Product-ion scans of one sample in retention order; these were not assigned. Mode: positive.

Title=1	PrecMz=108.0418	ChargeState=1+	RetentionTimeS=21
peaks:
80.0496 [58]
81.0448 [100]
93.0572 [7]
99.0552 [7]
108.0423 [95]

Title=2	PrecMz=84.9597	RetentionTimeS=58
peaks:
84.9597 [100]
85.0285 [10]
85.0397 [21]
85.0476 [19]
85.0648 [4]
85.0761 [19]
85.0842 [6]

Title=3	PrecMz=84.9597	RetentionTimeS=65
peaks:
84.9598 [100]
85.0286 [14]
85.0397 [20]
85.0476 [16]
85.0649 [5]
85.0761 [15]
85.0841 [5]

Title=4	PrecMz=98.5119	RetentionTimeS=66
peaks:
77.9989 [8]
87.0041 [100]
90.9477 [12]
96.0092 [12]

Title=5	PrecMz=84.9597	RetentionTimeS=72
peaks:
84.9598 [100]
85.0285 [12]
85.0398 [20]
85.0474 [15]
85.0650 [7]
85.0761 [14]
85.0841 [4]

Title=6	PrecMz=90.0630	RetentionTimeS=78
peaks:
79.0180 [100]
87.0043 [3]
88.0231 [50]
90.0630 [9]

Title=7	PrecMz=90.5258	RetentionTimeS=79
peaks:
79.0180 [100]
88.0231 [48]

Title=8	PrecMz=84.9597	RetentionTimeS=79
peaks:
84.9598 [100]
85.0286 [8]
85.0397 [19]
85.0474 [13]
85.0649 [5]
85.0761 [12]
85.0841 [4]

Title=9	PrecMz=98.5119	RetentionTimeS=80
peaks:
77.9990 [7]
87.0041 [100]
90.9476 [12]
96.0093 [12]

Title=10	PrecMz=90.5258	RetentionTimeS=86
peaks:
79.0180 [100]
88.0232 [61]

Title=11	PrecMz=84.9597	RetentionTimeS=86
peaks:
84.9597 [100]
85.0285 [8]
85.0397 [16]
85.0476 [11]
85.0649 [3]
85.0761 [18]

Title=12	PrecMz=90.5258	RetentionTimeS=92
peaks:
79.0180 [100]
88.0231 [62]

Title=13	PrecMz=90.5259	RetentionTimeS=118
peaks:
76.5154 [31]
79.0181 [100]
85.5206 [3]
88.0232 [57]
88.5252 [4]

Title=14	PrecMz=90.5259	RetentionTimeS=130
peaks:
76.5153 [28]
78.2088 [5]
79.0181 [100]
81.2704 [3]
85.5205 [4]
87.0043 [4]
88.0232 [63]

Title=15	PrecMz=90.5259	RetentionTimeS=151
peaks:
76.0358 [4]
79.0180 [100]
88.0231 [49]

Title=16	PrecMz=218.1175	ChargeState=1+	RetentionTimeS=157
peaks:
88.0757 [13]
103.0541 [6]
106.0866 [5]
107.0492 [7]
112.0757 [3]
131.0492 [81]
200.1063 [10]
200.2009 [7]
218.1150 [100]

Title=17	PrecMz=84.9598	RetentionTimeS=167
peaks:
84.9599 [100]
85.0288 [8]
85.0398 [30]
85.0478 [13]
85.0650 [4]
85.0763 [24]
85.0841 [4]

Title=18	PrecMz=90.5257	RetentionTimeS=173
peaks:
77.9654 [5]
79.0180 [100]
88.0232 [40]

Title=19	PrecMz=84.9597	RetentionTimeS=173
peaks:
84.9599 [100]
85.0286 [6]
85.0398 [32]
85.0476 [5]
85.0762 [30]

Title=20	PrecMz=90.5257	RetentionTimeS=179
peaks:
79.0180 [100]
80.9358 [7]
87.8942 [6]
88.0231 [46]
88.1096 [5]

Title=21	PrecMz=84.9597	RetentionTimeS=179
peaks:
84.9598 [100]
85.0396 [30]
85.0473 [7]
85.0648 [4]
85.0761 [23]
85.0841 [4]

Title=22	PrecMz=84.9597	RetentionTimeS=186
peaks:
84.9598 [100]
85.0284 [7]
85.0397 [31]
85.0479 [14]
85.0761 [29]
85.0843 [4]

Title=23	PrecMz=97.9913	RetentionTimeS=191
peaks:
81.0335 [11]
86.0064 [9]
87.0041 [100]

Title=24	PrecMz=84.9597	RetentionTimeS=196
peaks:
84.9598 [100]
85.0287 [6]
85.0397 [44]
85.0478 [15]
85.0762 [31]

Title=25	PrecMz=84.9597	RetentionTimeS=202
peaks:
84.9109 [3]
84.9598 [100]
85.0286 [7]
85.0399 [35]
85.0476 [7]
85.0652 [5]
85.0762 [29]
85.0844 [4]

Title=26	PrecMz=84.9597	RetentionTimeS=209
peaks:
84.9598 [100]
85.0287 [6]
85.0399 [33]
85.0478 [13]
85.0650 [5]
85.0762 [27]

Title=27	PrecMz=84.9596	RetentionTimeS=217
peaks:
84.9598 [100]
85.0290 [4]
85.0398 [27]
85.0478 [7]
85.0762 [35]
85.0840 [5]

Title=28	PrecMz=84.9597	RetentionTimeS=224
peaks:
84.9598 [100]
85.0287 [7]
85.0398 [55]
85.0475 [18]
85.0761 [40]

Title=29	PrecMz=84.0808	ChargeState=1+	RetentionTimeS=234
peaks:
84.0445 [100]
84.0809 [51]

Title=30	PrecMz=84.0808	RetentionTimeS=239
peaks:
84.0445 [100]
84.0557 [15]
84.0809 [65]

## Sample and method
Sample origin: Homo sapiens
Instrument: Q Exactive
Preparation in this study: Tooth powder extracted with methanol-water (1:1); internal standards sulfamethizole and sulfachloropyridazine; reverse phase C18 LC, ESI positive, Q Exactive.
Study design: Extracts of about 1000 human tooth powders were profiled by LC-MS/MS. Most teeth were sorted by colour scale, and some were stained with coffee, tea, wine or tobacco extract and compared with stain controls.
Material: tooth powder
Clinical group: no disease reported
Extract: methanol-water (1:1)
Method: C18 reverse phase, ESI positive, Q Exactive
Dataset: phase2 1000 teeth
Tags: Teeth, Stains
MassIVE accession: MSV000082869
